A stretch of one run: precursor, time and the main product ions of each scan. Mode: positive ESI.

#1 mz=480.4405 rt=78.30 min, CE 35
339.3319 / 1000
337.2805 / 271
338.3333 / 213
462.2903 / 66

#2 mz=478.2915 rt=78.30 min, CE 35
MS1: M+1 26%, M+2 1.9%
339.3870 / 1000
337.2872 / 251
338.2711 / 227
462.2022 / 66

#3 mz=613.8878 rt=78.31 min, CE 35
553.3290 / 1000
595.5018 / 772
596.3585 / 679
582.4786 / 414
352.9137 / 385
555.2739 / 333
365.3156 / 323
556.4222 / 283
597.1109 / 271
308.2229 / 254
327.3416 / 251
539.5183 / 244
413.1060 / 233
591.2988 / 230
325.3490 / 203
382.8111 / 196
343.2675 / 193
481.3384 / 187
293.2904 / 187
367.3063 / 185
551.4586 / 184
542.3362 / 172
405.2056 / 162
210.1582 / 161
483.0680 / 159
445.3038 / 159
408.9413 / 157
479.3672 / 156

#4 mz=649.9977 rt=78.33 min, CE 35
631.3292 / 1000
271.1027 / 772
632.3075 / 501
593.5846 / 473
515.4894 / 344
613.0994 / 240
567.5610 / 213
517.1642 / 184
435.4523 / 183
325.3416 / 181
561.2268 / 174
475.1437 / 168
592.6704 / 163
487.4928 / 161
272.0080 / 160
568.4413 / 153
549.3214 / 150
537.1736 / 148
211.2023 / 144
391.3364 / 143
451.4586 / 132
237.1258 / 132
334.1213 / 131
519.1314 / 131
491.8008 / 128
543.6295 / 125
455.3336 / 124
459.6706 / 104

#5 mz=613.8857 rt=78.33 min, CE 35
595.3071 / 1000
483.4055 / 570
469.2801 / 461
547.6533 / 413
596.6843 / 373
465.3841 / 333
507.4458 / 297
309.2951 / 273
430.4088 / 249
497.3736 / 238
481.3395 / 224
596.0580 / 218
441.2558 / 214
313.3170 / 212
581.2089 / 202
351.3537 / 201
554.4909 / 193
585.5287 / 189
325.2078 / 188
532.7953 / 181
593.9377 / 178
307.0790 / 178
365.3658 / 173
552.1525 / 162
435.1849 / 155
411.1106 / 154
577.2849 / 154
311.2230 / 153

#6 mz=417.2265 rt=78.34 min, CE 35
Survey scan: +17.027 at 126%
399.2671 / 1000
297.3425 / 296
255.0225 / 171
335.0865 / 133
343.3214 / 131
389.2193 / 117
265.0623 / 112
387.1076 / 107
382.0785 / 106
403.2573 / 95
251.8596 / 87
405.1034 / 77
375.3996 / 74
221.0790 / 72
218.9727 / 72
363.1150 / 71
281.1302 / 68
385.3675 / 67
317.1821 / 66
247.0086 / 63
394.1918 / 59
318.1882 / 56
135.1431 / 53
328.0363 / 52
238.9342 / 44
287.1035 / 43
359.2149 / 41
256.1871 / 40

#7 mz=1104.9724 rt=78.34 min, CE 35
1086.5771 / 1000
942.6036 / 654
321.1179 / 343
880.2822 / 312
795.3563 / 209
569.3434 / 178

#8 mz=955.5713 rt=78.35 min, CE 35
478.2036 / 1000
337.3086 / 740
793.5045 / 316
647.2017 / 211
791.8970 / 198
937.2514 / 144
775.4033 / 141
740.4976 / 127
923.2909 / 103
924.7885 / 101
894.4117 / 78
792.7255 / 73
869.2027 / 71
713.4705 / 71
883.5475 / 68
799.1263 / 62
611.2198 / 61
898.3428 / 57
321.2226 / 56
687.4368 / 54
772.7576 / 51
895.0458 / 50

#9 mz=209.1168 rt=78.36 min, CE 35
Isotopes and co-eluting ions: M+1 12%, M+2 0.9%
194.0252 / 1000
168.0903 / 412
181.0613 / 117
177.0553 / 68

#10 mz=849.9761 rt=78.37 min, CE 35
831.3842 / 1000
805.4015 / 449
817.3375 / 445
759.4367 / 415
814.1406 / 350
644.3676 / 327
443.4714 / 292
408.3635 / 249
791.4044 / 234
535.1129 / 223
392.1393 / 205
453.3072 / 188
489.5149 / 171
551.4059 / 167
581.3491 / 162
544.9777 / 161
687.5687 / 153
437.1362 / 131
661.5620 / 127
813.3448 / 114
585.0308 / 109
477.1665 / 106
371.3829 / 91
475.4266 / 88
835.0104 / 79
505.3350 / 79
537.0452 / 79
563.1065 / 71

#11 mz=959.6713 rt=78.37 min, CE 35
940.9241 / 1000
797.6341 / 959
523.1722 / 923
873.1222 / 916
447.4786 / 783
625.3376 / 765
897.5164 / 732
715.4518 / 663
927.1860 / 652
628.7131 / 622
619.2589 / 596
286.1097 / 567
924.2328 / 567
817.7497 / 530
852.7106 / 407
461.5070 / 373
271.0511 / 369
555.2784 / 341
893.6223 / 340
518.9794 / 312
796.9471 / 284
441.4193 / 232
941.6142 / 227

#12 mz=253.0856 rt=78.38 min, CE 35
151.0244 / 1000
238.1641 / 201
235.0543 / 166
225.1808 / 160
128.8764 / 141
197.1604 / 67
179.0376 / 61
185.1443 / 46
123.0305 / 42
102.9083 / 41
207.1979 / 40

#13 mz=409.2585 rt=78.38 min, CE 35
391.3792 / 1000
390.3971 / 898
351.1940 / 200
349.2329 / 122
321.3661 / 120
304.6902 / 115
363.2873 / 113
287.1445 / 110
251.1837 / 90
373.2343 / 76
253.2671 / 66
203.0296 / 62
257.2684 / 59
137.0879 / 56
355.1756 / 54
249.0891 / 51
293.1502 / 45
281.0428 / 43

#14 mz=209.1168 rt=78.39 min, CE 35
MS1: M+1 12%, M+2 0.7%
194.0845 / 1000
168.0123 / 329
181.1043 / 109
177.0575 / 67

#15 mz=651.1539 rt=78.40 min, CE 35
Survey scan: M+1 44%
271.0627 / 1000
519.1111 / 594
565.1262 / 64
433.1892 / 52

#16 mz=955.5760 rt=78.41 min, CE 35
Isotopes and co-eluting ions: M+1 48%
478.2567 / 1000
793.3495 / 935
337.3710 / 585
792.1509 / 426
775.4980 / 363
597.1493 / 133
875.2447 / 105
713.7552 / 79
563.2728 / 77
666.8894 / 69
783.5633 / 58
686.1555 / 51
937.6860 / 44

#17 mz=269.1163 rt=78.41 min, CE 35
251.2650 / 1000
233.2071 / 247
223.1960 / 241
241.0525 / 215
213.1384 / 189
254.1506 / 165
227.0617 / 133
211.0010 / 131
239.1809 / 98
209.1307 / 94
225.1307 / 88
198.9754 / 88
123.0263 / 74
180.9643 / 67
240.0289 / 63
163.1570 / 59
252.9895 / 57
126.9074 / 50
93.0291 / 50
203.9694 / 49
195.9604 / 47
99.0297 / 44
184.2291 / 41
183.0300 / 41

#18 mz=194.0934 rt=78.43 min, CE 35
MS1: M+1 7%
179.0711 / 1000
163.0343 / 957
164.9633 / 685
132.9959 / 434
147.0437 / 331
161.9864 / 310
161.0191 / 274
134.0120 / 164
144.1084 / 146
116.1008 / 109
129.9526 / 84
130.9907 / 76
177.0910 / 72
131.9826 / 55
151.0803 / 43
101.9380 / 42

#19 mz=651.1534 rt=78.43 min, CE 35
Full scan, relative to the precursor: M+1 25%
271.0689 / 1000
519.0788 / 620
564.9846 / 63
433.1031 / 62

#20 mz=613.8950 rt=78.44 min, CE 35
596.2558 / 1000
595.2294 / 612
581.4808 / 246
556.6638 / 204
383.3062 / 193
483.1559 / 190
405.2769 / 176
399.3585 / 172
555.4037 / 170
439.3448 / 165
411.4774 / 155
467.0625 / 137
570.5417 / 133
397.4189 / 130
578.1479 / 124
285.3217 / 120
529.3578 / 120
554.5908 / 112
473.2991 / 112
521.6543 / 108
553.4948 / 103
425.5006 / 101
433.4286 / 97
442.4399 / 96
583.3350 / 95
236.7414 / 93
357.1335 / 90
431.1768 / 90

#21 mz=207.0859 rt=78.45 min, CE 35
176.1366 / 1000
189.1236 / 723
191.0052 / 628
198.1637 / 429
179.0306 / 423
150.9503 / 379
192.1270 / 291
145.1590 / 266
164.9770 / 192
177.1066 / 154
137.0219 / 147
107.0563 / 127
132.8429 / 121
181.0197 / 85
163.1249 / 82
161.1633 / 82
194.1455 / 81
117.0406 / 60
152.9645 / 57
118.9947 / 45

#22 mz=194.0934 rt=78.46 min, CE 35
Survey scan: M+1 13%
179.0078 / 1000
163.0066 / 977
165.0148 / 727
133.0353 / 404
146.9967 / 309
161.9797 / 306
160.9872 / 258
134.0978 / 182
144.1092 / 151
116.0679 / 115
130.9794 / 74
130.0103 / 69
177.1447 / 67
132.0188 / 56

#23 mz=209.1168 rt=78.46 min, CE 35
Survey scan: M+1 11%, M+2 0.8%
195.1478 / 1000
169.0004 / 990
182.1184 / 389
168.0294 / 382
178.0583 / 158
194.2196 / 156
181.1285 / 146
179.0347 / 69
149.9989 / 45

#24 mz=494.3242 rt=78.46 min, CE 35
476.4265 / 1000
184.0562 / 340

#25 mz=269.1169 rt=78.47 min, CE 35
251.2164 / 1000
241.1197 / 367
254.2044 / 275
237.1202 / 149
226.2715 / 124
227.2314 / 119
213.2324 / 111
239.2156 / 104
135.1373 / 101
199.2450 / 97
238.1566 / 78
182.2012 / 68
172.9756 / 67
220.1094 / 61
109.1176 / 60
181.0038 / 59
211.0349 / 53
209.1228 / 50
106.9959 / 48
144.9973 / 47
161.1441 / 46
96.9575 / 44
203.0331 / 44
222.8970 / 41
143.0637 / 41

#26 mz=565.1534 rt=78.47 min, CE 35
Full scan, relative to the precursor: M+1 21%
271.0714 / 1000
433.0606 / 441
403.1894 / 40

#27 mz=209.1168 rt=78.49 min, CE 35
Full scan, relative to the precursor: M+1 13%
195.0509 / 1000
169.0863 / 398
167.9900 / 270
194.0103 / 143
182.1189 / 141
181.1062 / 95
178.0509 / 81

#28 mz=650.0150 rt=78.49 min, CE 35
631.2172 / 1000
271.0878 / 671
632.6342 / 479
463.1896 / 278
515.8339 / 260
631.9382 / 250
487.2916 / 248
405.1367 / 235
589.4706 / 198
568.1020 / 179
575.2133 / 177
595.2329 / 174
614.2326 / 171
567.4750 / 167
475.3074 / 166
629.5196 / 165
501.4097 / 154
396.2549 / 154
250.9451 / 148
425.3180 / 135
445.2537 / 126
479.1740 / 123
272.0228 / 121
618.6300 / 114
478.1086 / 109
488.3848 / 107
525.4716 / 102
406.2736 / 99

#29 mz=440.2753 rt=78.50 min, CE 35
422.1559 / 1000
299.3161 / 614

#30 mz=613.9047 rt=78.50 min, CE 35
596.2798 / 1000
595.2175 / 894
313.1849 / 233
510.4592 / 230
553.3847 / 220
564.0099 / 186
482.0355 / 182
351.1775 / 172
425.4586 / 170
597.2760 / 170
508.0140 / 153
377.0942 / 146
555.4781 / 146
223.0500 / 144
283.3351 / 138
451.4407 / 137
433.0209 / 136
581.3899 / 135
557.4730 / 131
255.2231 / 125
516.0508 / 123
374.9902 / 119
397.2253 / 115
518.4386 / 114
487.2148 / 113
348.3663 / 109
431.6527 / 108
430.4927 / 107

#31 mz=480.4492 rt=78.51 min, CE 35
339.3677 / 1000
337.3009 / 288
338.3293 / 210
462.2718 / 82

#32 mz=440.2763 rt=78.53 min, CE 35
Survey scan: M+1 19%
422.2137 / 1000
299.3086 / 603
379.2002 / 86

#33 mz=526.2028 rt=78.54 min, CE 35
466.3332 / 1000
507.6071 / 838
509.1996 / 805
412.4573 / 705
477.1049 / 654
508.3095 / 583
359.3082 / 546
463.1690 / 511
502.7623 / 496
327.0879 / 490
468.2418 / 478
199.1207 / 392
292.7723 / 387
338.1031 / 370
490.5608 / 349
351.1303 / 322
467.2033 / 321
397.1734 / 285
353.2013 / 282
222.0968 / 275
438.3873 / 273
311.1630 / 262
497.1315 / 255
459.1947 / 239
269.0236 / 228
494.2830 / 228
484.4641 / 224
153.9123 / 218

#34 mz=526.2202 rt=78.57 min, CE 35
508.5054 / 1000
498.5424 / 700
309.2894 / 696
442.6855 / 552
516.8867 / 522
507.5701 / 498
482.4961 / 331
465.2875 / 324
407.9722 / 319
479.3738 / 273
245.1870 / 266
468.4496 / 248
308.1553 / 240
490.4800 / 232
486.1253 / 229
434.4145 / 224
242.0824 / 216
394.3005 / 213
338.3144 / 212
302.3251 / 207
422.7360 / 198
470.4798 / 195
180.2088 / 193
452.6703 / 185
491.4514 / 177
377.3588 / 163
197.2268 / 158
385.1871 / 150

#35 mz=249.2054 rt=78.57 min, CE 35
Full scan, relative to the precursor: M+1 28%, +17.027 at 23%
228.2906 / 1000
173.0494 / 629
231.1094 / 242
114.9242 / 232
117.0760 / 125
174.9877 / 123
237.2070 / 107
191.0063 / 76
202.9865 / 55
101.0329 / 49

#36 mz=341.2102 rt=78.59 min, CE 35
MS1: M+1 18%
323.2089 / 1000
149.0464 / 486
243.1440 / 454
191.1356 / 140
177.1493 / 99
217.0612 / 90
285.0650 / 77

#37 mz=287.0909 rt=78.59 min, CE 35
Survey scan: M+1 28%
202.9648 / 1000

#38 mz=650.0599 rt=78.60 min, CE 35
631.5701 / 1000
592.4833 / 784
424.2953 / 605
561.3830 / 581
589.4659 / 511
421.2828 / 467
632.2900 / 467
630.8808 / 421
270.9544 / 397
391.3626 / 386
487.3601 / 383
554.1436 / 355
591.2791 / 346
518.8581 / 323
590.2585 / 317
521.1488 / 298
593.7388 / 277
517.3150 / 271
349.3284 / 246
305.1969 / 245
475.0554 / 243
496.4550 / 236
237.2880 / 233
268.3011 / 233
604.2414 / 230
322.3865 / 226
385.4401 / 225
251.1818 / 218

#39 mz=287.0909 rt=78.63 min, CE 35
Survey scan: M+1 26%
203.0049 / 1000

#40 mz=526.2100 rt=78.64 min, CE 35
508.4842 / 1000
507.1663 / 945
509.2606 / 781
438.4332 / 505
467.5632 / 452
477.2508 / 415
511.8096 / 357
318.9138 / 315
468.2475 / 310
310.8578 / 285
316.0875 / 273
494.9127 / 273
379.3049 / 272
462.9436 / 261
308.8784 / 234
323.9273 / 228
389.3596 / 225
353.2112 / 220
418.0314 / 215
220.1214 / 207
209.8657 / 191
368.3932 / 177
499.2218 / 169
423.5073 / 157
480.2351 / 149
480.9477 / 149
453.4040 / 144
465.5235 / 141

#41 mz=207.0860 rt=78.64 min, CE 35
176.1205 / 1000
197.8739 / 677
189.0941 / 488
192.0593 / 365
176.9991 / 333
150.9233 / 232
133.0683 / 176
146.9146 / 170
179.0618 / 157
175.1442 / 153
128.9575 / 83
164.8478 / 76
137.0288 / 63
111.0435 / 63
149.0017 / 60
145.0894 / 45
190.8670 / 44

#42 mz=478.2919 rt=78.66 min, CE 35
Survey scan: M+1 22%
337.2911 / 1000
460.2135 / 51

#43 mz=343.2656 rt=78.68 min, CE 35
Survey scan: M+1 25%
325.3027 / 1000

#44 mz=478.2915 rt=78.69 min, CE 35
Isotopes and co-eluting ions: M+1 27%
337.3004 / 1000
460.0986 / 44

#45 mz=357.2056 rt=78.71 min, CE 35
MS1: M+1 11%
339.2548 / 1000
297.0290 / 219
269.1255 / 124
329.1353 / 117
227.2142 / 100
121.0960 / 88
321.1808 / 81
176.9449 / 81
165.0001 / 74
257.2249 / 73
217.1522 / 72
342.1405 / 65
348.3227 / 63
191.1302 / 59
261.2213 / 47
149.0741 / 47
229.1542 / 44
265.7643 / 42
135.0056 / 42

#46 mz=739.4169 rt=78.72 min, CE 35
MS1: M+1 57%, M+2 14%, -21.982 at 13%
720.7925 / 1000
721.7531 / 587
349.0755 / 562
607.2672 / 513
475.2211 / 484
377.0972 / 458
495.0848 / 451
381.2825 / 352
585.5870 / 335
694.4316 / 330
681.8239 / 323
493.4780 / 318
693.4482 / 305
548.7603 / 294
679.3539 / 290
695.5031 / 284
491.7507 / 275
487.0172 / 271
630.3259 / 246
505.2783 / 233
456.7338 / 228
271.1153 / 227
716.5087 / 226
492.4744 / 221
252.8746 / 218
347.1415 / 214
683.1742 / 207
584.7717 / 202

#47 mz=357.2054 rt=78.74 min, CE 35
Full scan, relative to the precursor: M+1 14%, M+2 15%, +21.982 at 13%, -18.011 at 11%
339.3158 / 1000
225.0298 / 100
269.3099 / 96
255.3071 / 86
283.2784 / 72
253.2400 / 71
178.1567 / 65
151.1383 / 59
217.0888 / 54
188.9096 / 52
227.1577 / 52
326.7157 / 49
208.9394 / 45
311.3846 / 44
321.2460 / 42

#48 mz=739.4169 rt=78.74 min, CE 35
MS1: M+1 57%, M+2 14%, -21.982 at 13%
722.2120 / 1000
410.2322 / 785
298.0422 / 547
469.9429 / 525
534.4373 / 436
562.4509 / 417
600.6418 / 407
305.2641 / 397
394.4084 / 386
530.3075 / 324
402.9824 / 322
686.9360 / 304
380.0652 / 277
346.4117 / 264
652.2947 / 258
592.5131 / 248
699.2292 / 244
666.5825 / 234
473.0532 / 230
677.7513 / 228
685.4202 / 217
546.4910 / 212
572.4254 / 207
610.5159 / 200
422.2901 / 196
680.4304 / 186
608.2192 / 180
382.2134 / 178

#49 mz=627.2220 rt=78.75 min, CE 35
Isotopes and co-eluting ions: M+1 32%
351.1418 / 1000
489.0577 / 422
609.2732 / 220
365.1252 / 178
446.8884 / 89
413.2858 / 78
325.1585 / 76
497.4388 / 62
471.0118 / 54
608.3234 / 53
299.0619 / 50
581.3483 / 49
338.8702 / 43
427.3117 / 40

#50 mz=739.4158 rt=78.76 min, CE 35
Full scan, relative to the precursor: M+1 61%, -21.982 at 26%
721.2890 / 1000
492.0938 / 988
665.2867 / 788
606.7917 / 713
601.8085 / 539
491.3120 / 489
607.4341 / 468
681.2869 / 448
271.2284 / 437
453.1630 / 413
441.1653 / 406
255.8826 / 369
511.2549 / 358
525.4307 / 354
693.5480 / 326
576.9413 / 315
588.8807 / 315
694.4534 / 314
651.4114 / 312
705.2661 / 294
425.2180 / 292
699.7219 / 286
381.2243 / 280
333.3916 / 271
517.0540 / 257
309.2884 / 242
619.0560 / 221
522.4984 / 212

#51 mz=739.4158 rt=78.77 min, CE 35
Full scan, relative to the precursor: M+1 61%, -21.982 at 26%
578.3328 / 1000
721.6257 / 652
566.2384 / 456
656.9593 / 415
605.5046 / 355
383.2875 / 340
486.3261 / 333
373.3662 / 310
696.6443 / 309
698.9236 / 292
532.7311 / 291
380.8674 / 275
514.4581 / 260
678.7224 / 258
272.0746 / 253
687.6197 / 245
521.3918 / 221
382.2813 / 203
476.1539 / 187
705.1735 / 180
680.1318 / 178
571.9990 / 174
633.1346 / 171
558.0394 / 171
681.7199 / 171
354.8381 / 169
676.4923 / 157
648.2249 / 154

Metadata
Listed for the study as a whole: Petroselinum crispum, blank sample
Acquired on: LTQ-FT (Thermo Fisher Scientific)
This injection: cultivar: Paramount; organism: Petroselinum crispum; treatment: greenhouse grown
Project: LC-MS analysis of parsley
Accession: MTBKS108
